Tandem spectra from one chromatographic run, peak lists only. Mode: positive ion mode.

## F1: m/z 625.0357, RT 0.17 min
```
x 331.9550 ab 1
x 351.9592 ab 1
x 393.9717 ab 3
x 413.9771 ab 2
x 415.9733 ab 2
x 455.9887 ab 3
x 475.9941 ab 3
x 477.9901 ab 5
x 540.0062 ab 12
x 541.0078 ab 2
x 558.0171 ab 4
x 622.0284 ab 100
x 623.0311 ab 19
```

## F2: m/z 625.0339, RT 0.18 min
```
x 289.9452 ab 1
x 331.9530 ab 2
x 351.9600 ab 1
x 393.9715 ab 4
x 413.9762 ab 2
x 415.9729 ab 2
x 455.9874 ab 3
x 457.9817 ab 1
x 475.9931 ab 3
x 477.9894 ab 6
x 540.0066 ab 14
x 541.0091 ab 2
x 558.0181 ab 5
x 622.0287 ab 100
x 623.0316 ab 20
```

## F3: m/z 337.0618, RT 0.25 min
```
x 96.9229 ab 4
x 98.9197 ab 3
x 103.9849 ab 3
x 104.1087 ab 6
x 120.0026 ab 3
x 132.0033 ab 56
x 134.0184 ab 3
x 138.0525 ab 16
x 145.9812 ab 3
x 146.0190 ab 43
x 160.0341 ab 11
x 162.0495 ab 6
x 164.0294 ab 10
x 175.0446 ab 19
x 178.0081 ab 27
x 182.0418 ab 8
x 189.0600 ab 10
x 191.0757 ab 3
x 203.0431 ab 4
x 203.0762 ab 34
x 204.0238 ab 68
x 204.0826 ab 4
x 205.0284 ab 6
x 217.0558 ab 10
x 221.0174 ab 17
x 221.0503 ab 13
x 221.0870 ab 5
x 233.0505 ab 15
x 235.0655 ab 10
x 247.0661 ab 3
x 261.0448 ab 12
x 279.0564 ab 62
x 280.0601 ab 7
x 280.0912 ab 5
x 293.0711 ab 3
x 337.0618 ab 100
```

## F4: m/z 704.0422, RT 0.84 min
```
x 602.0226 ab 15
x 622.0294 ab 5
x 644.0097 ab 100
x 645.0075 ab 17
x 685.9762 ab 7
```

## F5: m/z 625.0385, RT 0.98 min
```
x 331.9550 ab 1
x 393.9709 ab 3
x 413.9777 ab 2
x 415.9730 ab 1
x 455.9876 ab 2
x 475.9950 ab 2
x 477.9897 ab 5
x 540.0067 ab 11
x 541.0092 ab 2
x 558.0167 ab 3
x 622.0287 ab 100
x 623.0319 ab 19
```

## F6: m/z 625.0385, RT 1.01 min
```
x 331.9544 ab 1
x 351.9604 ab 1
x 393.9715 ab 3
x 413.9766 ab 2
x 415.9736 ab 2
x 455.9877 ab 2
x 475.9954 ab 3
x 477.9901 ab 4
x 540.0065 ab 11
x 541.0100 ab 2
x 558.0177 ab 4
x 622.0287 ab 100
x 623.0319 ab 19
```

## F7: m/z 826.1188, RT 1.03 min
```
x 144.0770 ab 1
x 146.0615 ab 1
x 159.0950 ab 1
x 188.0713 ab 32
x 189.0759 ab 3
x 205.0973 ab 12
x 206.1013 ab 1
x 622.0297 ab 100
x 623.0295 ab 15
x 624.0289 ab 2
x 644.0157 ab 1
```

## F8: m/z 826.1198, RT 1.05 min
```
x 132.0831 ab 1
x 146.0565 ab 1
x 188.0708 ab 41
x 189.0753 ab 4
x 205.0966 ab 12
x 206.1003 ab 2
x 249.0599 ab 1
x 540.0100 ab 2
x 622.0298 ab 100
x 623.0308 ab 14
```

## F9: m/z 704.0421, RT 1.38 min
```
x 602.0258 ab 12
x 622.0309 ab 5
x 644.0100 ab 100
x 645.0121 ab 15
x 685.9769 ab 8
```

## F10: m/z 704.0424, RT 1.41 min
```
x 602.0291 ab 15
x 644.0091 ab 100
x 645.0121 ab 17
x 646.0125 ab 5
```

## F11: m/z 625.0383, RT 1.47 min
```
x 289.9434 ab 1
x 331.9539 ab 1
x 351.9613 ab 1
x 393.9708 ab 3
x 413.9776 ab 2
x 415.9741 ab 2
x 455.9872 ab 2
x 475.9946 ab 3
x 477.9896 ab 5
x 540.0064 ab 13
x 541.0092 ab 2
x 558.0175 ab 4
x 622.0290 ab 100
x 623.0318 ab 19
```

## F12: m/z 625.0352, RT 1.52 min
```
x 331.9532 ab 1
x 393.9702 ab 2
x 413.9765 ab 2
x 415.9731 ab 2
x 455.9885 ab 2
x 475.9936 ab 2
x 477.9902 ab 4
x 540.0066 ab 12
x 541.0080 ab 1
x 558.0160 ab 4
x 622.0287 ab 100
x 623.0317 ab 19
```

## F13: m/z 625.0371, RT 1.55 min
```
x 331.9550 ab 1
x 351.9615 ab 1
x 393.9716 ab 2
x 413.9779 ab 1
x 415.9739 ab 2
x 455.9870 ab 2
x 475.9936 ab 2
x 477.9897 ab 4
x 540.0060 ab 12
x 541.0099 ab 2
x 558.0178 ab 4
x 622.0292 ab 100
x 623.0320 ab 19
```

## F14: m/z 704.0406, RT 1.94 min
```
x 84.0808 ab 8
x 582.0262 ab 6
x 602.0251 ab 12
x 622.0348 ab 5
x 644.0111 ab 100
x 645.0173 ab 16
x 685.9771 ab 7
```

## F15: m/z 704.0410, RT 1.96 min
```
x 602.0285 ab 11
x 622.0349 ab 5
x 644.0089 ab 100
x 645.0137 ab 12
```

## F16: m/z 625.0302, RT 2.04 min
```
x 331.9538 ab 1
x 393.9706 ab 3
x 413.9778 ab 2
x 415.9736 ab 1
x 455.9882 ab 2
x 475.9951 ab 3
x 477.9901 ab 4
x 540.0057 ab 12
x 541.0085 ab 2
x 558.0161 ab 4
x 622.0287 ab 100
x 623.0317 ab 19
```

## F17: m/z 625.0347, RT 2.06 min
```
x 289.9434 ab 1
x 331.9545 ab 1
x 351.9607 ab 1
x 393.9698 ab 3
x 413.9777 ab 2
x 415.9736 ab 2
x 455.9878 ab 2
x 475.9949 ab 3
x 477.9892 ab 5
x 540.0070 ab 13
x 541.0084 ab 2
x 558.0168 ab 4
x 622.0286 ab 100
x 623.0317 ab 18
```

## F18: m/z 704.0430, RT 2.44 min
```
x 84.0771 ab 4
x 602.0167 ab 9
x 644.0084 ab 100
x 645.0067 ab 16
```

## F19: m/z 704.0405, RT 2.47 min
```
x 84.0806 ab 6
x 602.0257 ab 7
x 622.0291 ab 6
x 644.0081 ab 100
x 645.0193 ab 17
x 685.9660 ab 5
```

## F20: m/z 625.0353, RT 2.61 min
```
x 331.9552 ab 1
x 351.9607 ab 1
x 393.9710 ab 3
x 413.9760 ab 2
x 415.9718 ab 1
x 455.9871 ab 2
x 475.9938 ab 3
x 477.9896 ab 4
x 540.0060 ab 12
x 541.0092 ab 2
x 558.0168 ab 4
x 622.0284 ab 100
x 623.0311 ab 19
```

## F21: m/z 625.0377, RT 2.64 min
```
x 331.9540 ab 1
x 351.9587 ab 1
x 393.9706 ab 3
x 413.9779 ab 2
x 415.9733 ab 2
x 455.9888 ab 2
x 475.9934 ab 3
x 477.9896 ab 5
x 540.0062 ab 12
x 541.0083 ab 2
x 558.0187 ab 4
x 622.0286 ab 100
x 623.0317 ab 19
```

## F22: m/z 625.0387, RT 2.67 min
```
x 331.9549 ab 1
x 351.9608 ab 1
x 393.9722 ab 2
x 413.9778 ab 2
x 415.9738 ab 2
x 455.9886 ab 2
x 475.9955 ab 2
x 477.9892 ab 4
x 540.0066 ab 11
x 541.0086 ab 1
x 558.0173 ab 4
x 622.0289 ab 100
x 623.0324 ab 19
```

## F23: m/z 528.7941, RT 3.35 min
```
x 70.0660 ab 11
x 86.0970 ab 10
x 101.0710 ab 4
x 112.0854 ab 6
x 115.0859 ab 4
x 142.1219 ab 4
x 143.1176 ab 5
x 175.1196 ab 12
x 187.1445 ab 75
x 188.1451 ab 7
x 199.1071 ab 13
x 215.1401 ab 11
x 216.1434 ab 4
x 225.1019 ab 4
x 226.1206 ab 4
x 227.1023 ab 4
x 229.1152 ab 3
x 232.1388 ab 8
x 251.1643 ab 4
x 334.7035 ab 3
x 343.2011 ab 4
x 345.2289 ab 10
x 346.6945 ab 3
x 355.2087 ab 3
x 355.7025 ab 16
x 356.2013 ab 8
x 364.2150 ab 100
x 364.7168 ab 37
x 365.2126 ab 10
x 366.1773 ab 5
x 383.2028 ab 8
x 413.2160 ab 3
x 421.7252 ab 3
x 484.3023 ab 9
x 507.2827 ab 5
x 528.7917 ab 52
```

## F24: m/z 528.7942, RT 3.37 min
```
x 70.0653 ab 10
x 74.0609 ab 5
x 86.0981 ab 5
x 101.0715 ab 4
x 112.0853 ab 4
x 115.0874 ab 5
x 142.1242 ab 4
x 143.1167 ab 6
x 158.0913 ab 5
x 169.1345 ab 5
x 172.1125 ab 4
x 175.1174 ab 12
x 187.1436 ab 61
x 188.1469 ab 6
x 199.1087 ab 6
x 215.1134 ab 4
x 215.1391 ab 11
x 225.1692 ab 5
x 226.1194 ab 5
x 232.1412 ab 6
x 251.1142 ab 4
x 251.1637 ab 8
x 269.1267 ab 6
x 328.1988 ab 4
x 345.2264 ab 8
x 355.7014 ab 20
x 356.2048 ab 10
x 364.2153 ab 100
x 364.7169 ab 52
x 365.2163 ab 10
x 366.1802 ab 10
x 383.2062 ab 4
x 459.3069 ab 3
x 484.2980 ab 8
x 506.7790 ab 4
x 528.7944 ab 64
```

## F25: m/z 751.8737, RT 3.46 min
```
x 129.0532 ab 5
x 215.1400 ab 6
x 216.0996 ab 9
x 233.0931 ab 7
x 261.0925 ab 17
x 389.2530 ab 6
x 518.2984 ab 9
x 540.0168 ab 6
x 542.6103 ab 6
x 602.0271 ab 10
x 748.3828 ab 6
x 751.8715 ab 100
```

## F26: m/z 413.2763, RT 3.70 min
```
x 70.0639 ab 14
x 86.0968 ab 14
x 120.0794 ab 9
x 129.1010 ab 5
x 157.1356 ab 6
x 175.1183 ab 5
x 229.1550 ab 100
x 230.1600 ab 15
x 338.9063 ab 4
```

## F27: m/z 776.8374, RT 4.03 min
```
x 70.0284 ab 12
x 72.0799 ab 16
x 120.0818 ab 18
x 129.1017 ab 12
x 158.0909 ab 11
x 175.1195 ab 52
x 214.1203 ab 15
x 229.1316 ab 21
x 230.0783 ab 31
x 240.1343 ab 45
x 241.1363 ab 15
x 244.0903 ab 18
x 246.1575 ab 44
x 268.1281 ab 21
x 316.1653 ab 15
x 333.1887 ab 99
x 334.1908 ab 23
x 337.1519 ab 39
x 345.1055 ab 12
x 354.1793 ab 25
x 382.1707 ab 30
x 480.1789 ab 19
x 480.2578 ab 100
x 481.2591 ab 17
x 497.1982 ab 40
x 498.1991 ab 16
x 566.2214 ab 13
x 611.2373 ab 18
x 627.3226 ab 26
x 684.3418 ab 94
x 685.3503 ab 57
x 723.2634 ab 12
x 724.2490 ab 11
x 740.2810 ab 38
x 741.2837 ab 14
x 759.8235 ab 12
```

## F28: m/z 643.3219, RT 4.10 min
```
x 84.0469 ab 4
x 86.0969 ab 18
x 110.0718 ab 23
x 120.0827 ab 7
x 147.1129 ab 5
x 157.1285 ab 5
x 158.0943 ab 5
x 167.0925 ab 5
x 173.0943 ab 5
x 173.1277 ab 100
x 174.0941 ab 5
x 174.1329 ab 4
x 176.1237 ab 6
x 178.1347 ab 5
x 201.0859 ab 13
x 201.1237 ab 41
x 212.1073 ab 7
x 215.1382 ab 6
x 231.1048 ab 4
x 251.1577 ab 5
x 252.1123 ab 14
x 272.1610 ab 6
x 305.1614 ab 4
x 314.1777 ab 5
x 322.1848 ab 14
x 337.1981 ab 14
x 365.1890 ab 11
x 372.1499 ab 8
x 401.2036 ab 8
x 451.2328 ab 4
x 537.2822 ab 7
x 551.2546 ab 7
x 565.2885 ab 5
x 580.2709 ab 8
x 593.3092 ab 4
x 602.0215 ab 8
```

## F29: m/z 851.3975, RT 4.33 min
```
x 86.0971 ab 16
x 104.0540 ab 26
x 175.1189 ab 8
x 187.1438 ab 66
x 212.1030 ab 27
x 213.0863 ab 12
x 215.1404 ab 82
x 216.1428 ab 10
x 269.1230 ab 7
x 343.1465 ab 17
x 344.1816 ab 100
x 345.1857 ab 15
x 356.1559 ab 12
x 384.2100 ab 6
x 385.1356 ab 9
x 429.2684 ab 8
x 439.2614 ab 7
x 454.1601 ab 8
x 457.2713 ab 25
x 458.2685 ab 14
x 471.1851 ab 64
x 472.1810 ab 13
x 512.7540 ab 7
x 524.2764 ab 10
x 569.7727 ab 7
x 576.2624 ab 7
x 585.2636 ab 55
x 585.7652 ab 51
x 586.2654 ab 15
x 635.7986 ab 8
x 641.8153 ab 6
x 682.2815 ab 36
x 683.2703 ab 16
x 785.3907 ab 12
x 813.3125 ab 28
x 814.3159 ab 7
```

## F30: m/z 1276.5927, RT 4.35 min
```
x 80.9476 ab 5
x 175.1189 ab 10
x 187.1440 ab 13
x 215.1404 ab 37
x 216.1402 ab 7
x 269.1303 ab 7
x 274.1893 ab 8
x 344.1811 ab 100
x 345.1881 ab 19
x 346.1881 ab 6
x 430.2732 ab 6
x 437.2510 ab 9
x 441.2297 ab 5
x 454.1640 ab 8
x 457.2658 ab 18
x 458.2675 ab 9
x 471.1824 ab 47
x 472.1740 ab 13
x 525.2872 ab 6
x 644.0164 ab 11
x 813.3495 ab 5
x 814.3024 ab 5
x 926.4280 ab 7
x 927.4215 ab 13
x 1047.9569 ab 17
x 1048.4709 ab 38
x 1048.9633 ab 23
x 1049.4558 ab 14
x 1049.9572 ab 11
x 1089.5001 ab 5
x 1139.5095 ab 5
x 1169.5219 ab 43
x 1170.5358 ab 34
x 1171.5276 ab 21
x 1173.5553 ab 5
x 1276.5902 ab 33
```

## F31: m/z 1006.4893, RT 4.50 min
```
x 86.0969 ab 16
x 155.0807 ab 13
x 263.1385 ab 23
x 264.1436 ab 11
x 333.0668 ab 6
x 367.2332 ab 27
x 395.2313 ab 21
x 396.2343 ab 6
x 400.2045 ab 7
x 409.2071 ab 14
x 418.2147 ab 7
x 446.2058 ab 7
x 464.2124 ab 21
x 492.2194 ab 10
x 549.3034 ab 10
x 563.2850 ab 18
x 564.2778 ab 6
x 587.2819 ab 6
x 600.7901 ab 13
x 644.0102 ab 8
x 663.8127 ab 10
x 677.8210 ab 11
x 678.3166 ab 15
x 731.8448 ab 11
x 732.3472 ab 22
x 733.3433 ab 6
x 792.3379 ab 7
x 808.8751 ab 57
x 809.3785 ab 41
x 809.8857 ab 23
x 810.3821 ab 15
x 874.9292 ab 11
x 875.9209 ab 8
x 1006.4886 ab 100
```

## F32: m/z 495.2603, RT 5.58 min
```
x 165.1296 ab 8
x 177.1287 ab 3
x 191.1422 ab 4
x 229.1939 ab 4
x 255.2117 ab 14
x 256.2138 ab 9
x 259.2087 ab 4
x 273.2201 ab 43
x 274.2246 ab 7
x 275.2292 ab 3
x 283.2061 ab 3
x 301.2170 ab 27
x 302.2177 ab 7
x 319.2271 ab 100
x 320.2275 ab 23
x 321.2278 ab 5
```

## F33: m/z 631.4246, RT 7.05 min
```
x 143.0919 ab 1
x 317.1792 ab 42
x 318.1816 ab 8
x 319.2218 ab 3
x 335.1333 ab 2
x 335.1896 ab 100
x 336.1948 ab 18
x 337.1949 ab 2
x 337.2361 ab 2
x 339.1834 ab 1
x 341.2075 ab 2
x 353.2007 ab 79
x 354.2040 ab 16
x 355.2071 ab 3
x 357.2030 ab 1
x 371.2117 ab 3
x 595.4048 ab 4
x 596.4086 ab 2
```

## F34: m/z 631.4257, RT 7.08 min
```
x 178.1269 ab 1
x 317.1791 ab 40
x 318.1807 ab 8
x 335.1898 ab 100
x 336.1937 ab 19
x 337.1917 ab 3
x 338.1941 ab 1
x 339.1814 ab 2
x 353.2005 ab 73
x 354.2023 ab 16
x 355.2077 ab 3
x 358.2299 ab 1
x 371.2068 ab 3
x 595.4044 ab 2
x 596.4055 ab 1
```

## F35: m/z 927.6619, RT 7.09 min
```
x 317.1771 ab 33
x 318.1817 ab 6
x 335.1180 ab 4
x 335.1898 ab 100
x 336.1975 ab 19
x 341.2057 ab 7
x 353.2010 ab 85
x 354.2048 ab 13
x 355.2139 ab 4
x 371.2129 ab 8
x 595.3345 ab 4
x 595.4072 ab 48
x 596.4078 ab 16
x 613.4158 ab 23
x 614.4252 ab 12
x 631.4268 ab 22
x 632.4366 ab 3
x 633.4328 ab 4
```

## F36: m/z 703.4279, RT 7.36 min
```
x 341.1792 ab 13
x 342.1881 ab 6
x 359.1937 ab 16
x 360.1880 ab 7
x 365.1781 ab 100
x 366.1839 ab 14
x 367.1933 ab 21
x 368.1967 ab 8
x 377.1957 ab 4
x 381.1823 ab 7
x 381.2378 ab 5
x 383.1905 ab 54
x 383.2570 ab 4
x 384.1930 ab 10
x 385.2059 ab 46
x 386.2183 ab 6
x 399.1794 ab 5
x 401.1973 ab 5
x 644.0107 ab 14
```

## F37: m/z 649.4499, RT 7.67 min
```
x 649.4506 ab 100
```

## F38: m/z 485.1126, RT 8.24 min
```
x 301.0631 ab 4
x 485.1120 ab 100
```

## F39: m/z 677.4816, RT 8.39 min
```
x 231.1469 ab 3
x 349.2165 ab 3
x 350.2499 ab 3
x 351.2265 ab 7
x 353.2659 ab 10
x 373.2138 ab 9
x 677.4832 ab 100
```

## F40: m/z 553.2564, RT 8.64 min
```
x 80.9504 ab 4
x 550.6256 ab 14
x 551.6331 ab 11
x 553.2556 ab 100
```

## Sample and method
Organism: Homo sapiens
Mass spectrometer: maXis
Run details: extract: ethanol-water (9:1); clinical group: depression; material: blood plasma; method: C18 reverse phase, positive ESI, Bruker maXis Impact HD
Project: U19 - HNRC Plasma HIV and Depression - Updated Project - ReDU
